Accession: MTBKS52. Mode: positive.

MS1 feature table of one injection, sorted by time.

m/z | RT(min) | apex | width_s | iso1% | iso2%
182.993 | 7.65 | 9.6e0 | 6 | - | -
385.175 | 7.66 | 2.6e1 | 14 | - | -
376.317 | 7.66 | 1.8e1 | 6 | - | -
569.370 | 7.66 | 1.4e1 | 4 | - | -
353.236 | 7.67 | 4.9e1 | 11 | - | -
600.350 | 7.67 | 1.3e1 | 3 | - | -
714.403 | 7.68 | 4.1e1 | 4 | 58 | -
133.105 | 7.68 | 3.1e1 | 3 | - | -
141.963 | 7.68 | 3.1e1 | 9 | 19 | -
196.150 | 7.68 | 1.5e1 | 3 | - | -
266.068 | 7.69 | 3.3e1 | 8 | - | -
601.325 | 7.70 | 1.4e1 | 4 | - | -
267.115 | 7.70 | 2.3e1 | 4 | - | -
162.138 | 7.70 | 1.4e1 | 6 | - | -
184.988 | 7.70 | 1.3e1 | 5 | - | -
137.139 | 7.71 | 1.7e1 | 5 | - | -
110.019 | 7.72 | 2.1e1 | 9 | - | -
180.152 | 7.74 | 3.0e1 | 13 | - | -
121.105 | 7.74 | 1.0e1 | 5 | - | -
109.102 | 7.75 | 9.4e0 | 8 | - | -
105.071 | 7.75 | 9.1e0 | 3 | - | -
145.934 | 7.76 | 1.6e1 | 5 | - | -
112.959 | 7.76 | 1.4e1 | 7 | - | -
100.512 | 7.77 | 1.6e1 | 4 | - | -
536.160 | 7.77 | 1.3e1 | 3 | - | -
114.971 | 7.77 | 9.1e0 | 6 | - | -
119.086 | 7.78 | 1.6e1 | 3 | - | -
237.154 | 7.78 | 1.4e1 | 4 | - | -
143.966 | 7.78 | 1.1e1 | 8 | - | -
130.009 | 7.79 | 1.4e1 | 7 | - | -
159.972 | 7.81 | 1.2e1 | 6 | - | -
257.233 | 7.81 | 1.0e1 | 4 | - | -
111.986 | 7.82 | 2.6e1 | 6 | - | -
550.321 | 7.82 | 2.1e1 | 4 | - | -
169.981 | 7.82 | 1.5e1 | 3 | - | -
638.255 | 7.84 | 2.5e1 | 4 | - | -
531.307 | 7.84 | 1.7e1 | 5 | - | -
241.889 | 7.84 | 1.5e1 | 13 | - | -
171.996 | 7.84 | 1.4e1 | 4 | - | -
130.014 | 7.85 | 2.2e1 | 12 | - | -
567.328 | 7.86 | 2.6e1 | 3 | - | -
283.246 | 7.87 | 1.2e1 | 5 | - | -
139.994 | 7.88 | 1.4e1 | 5 | - | -
283.241 | 7.88 | 9.1e0 | 5 | - | -
258.897 | 7.89 | 1.1e1 | 7 | - | -
111.524 | 7.90 | 1.1e1 | 5 | - | -
567.318 | 7.91 | 3.7e1 | 3 | - | -
100.509 | 7.91 | 1.7e1 | 6 | - | -
172.000 | 7.91 | 1.3e1 | 5 | - | -
158.007 | 7.91 | 3.0e1 | 7 | - | -
143.965 | 7.92 | 1.4e1 | 3 | - | -
141.965 | 7.93 | 4.7e1 | 48 | - | -
156.971 | 7.93 | 1.3e1 | 5 | - | -
139.989 | 7.94 | 1.6e1 | 5 | - | -
117.961 | 7.94 | 1.1e1 | 6 | - | -
301.260 | 7.95 | 2.8e1 | 5 | - | -
682.271 | 7.95 | 9.1e0 | 5 | - | -
186.962 | 7.96 | 5.2e1 | 56 | - | -
117.937 | 7.96 | 9.1e0 | 5 | - | -
113.017 | 7.97 | 9.1e0 | 5 | - | -
531.303 | 7.99 | 2.2e1 | 7 | - | -
139.991 | 7.99 | 2.0e1 | 11 | - | -
112.020 | 8.02 | 3.3e1 | 5 | - | -
547.302 | 8.02 | 1.6e1 | 6 | - | -
283.253 | 8.02 | 1.5e1 | 3 | - | -
568.328 | 8.03 | 2.1e1 | 8 | - | -
169.984 | 8.03 | 1.8e1 | 10 | - | -
607.312 | 8.03 | 1.5e1 | 4 | 33 | -
115.969 | 8.04 | 1.9e1 | 24 | - | -
186.963 | 8.05 | 4.8e1 | 4 | - | -
301.259 | 8.05 | 3.3e1 | 6 | - | -
145.938 | 8.05 | 1.4e1 | 5 | - | -
102.013 | 8.05 | 1.3e1 | 3 | - | -
679.268 | 8.06 | 9.1e0 | 4 | - | -
550.310 | 8.07 | 4.2e1 | 16 | - | -
638.249 | 8.07 | 3.9e1 | 7 | 64 | -
111.520 | 8.07 | 1.2e1 | 8 | - | -
532.311 | 8.07 | 1.1e1 | 3 | - | -
111.987 | 8.08 | 2.5e1 | 14 | - | -
241.893 | 8.08 | 1.5e1 | 11 | - | -
154.995 | 8.10 | 1.6e1 | 5 | - | -
143.968 | 8.11 | 1.5e1 | 9 | - | -
303.891 | 8.12 | 1.0e1 | 5 | - | -
100.511 | 8.13 | 2.1e1 | 15 | - | -
112.520 | 8.13 | 1.3e1 | 3 | - | -
140.998 | 8.13 | 1.0e1 | 3 | - | -
114.977 | 8.14 | 1.4e1 | 6 | - | -
113.017 | 8.14 | 1.0e1 | 5 | - | -
145.933 | 8.16 | 1.5e1 | 4 | - | -
156.971 | 8.22 | 1.0e1 | 4 | - | -
139.990 | 8.23 | 2.0e1 | 3 | - | -
112.960 | 8.24 | 2.2e1 | 6 | - | -
169.982 | 8.24 | 1.5e1 | 5 | - | -
130.013 | 8.28 | 1.5e1 | 10 | - | -
229.199 | 8.29 | 1.0e1 | 6 | - | -
158.009 | 8.31 | 3.6e1 | 10 | - | -
303.894 | 8.31 | 1.2e1 | 9 | - | -
156.997 | 8.31 | 9.7e0 | 4 | - | -
112.519 | 8.31 | 9.1e0 | 10 | - | -
111.987 | 8.32 | 2.6e1 | 10 | - | -
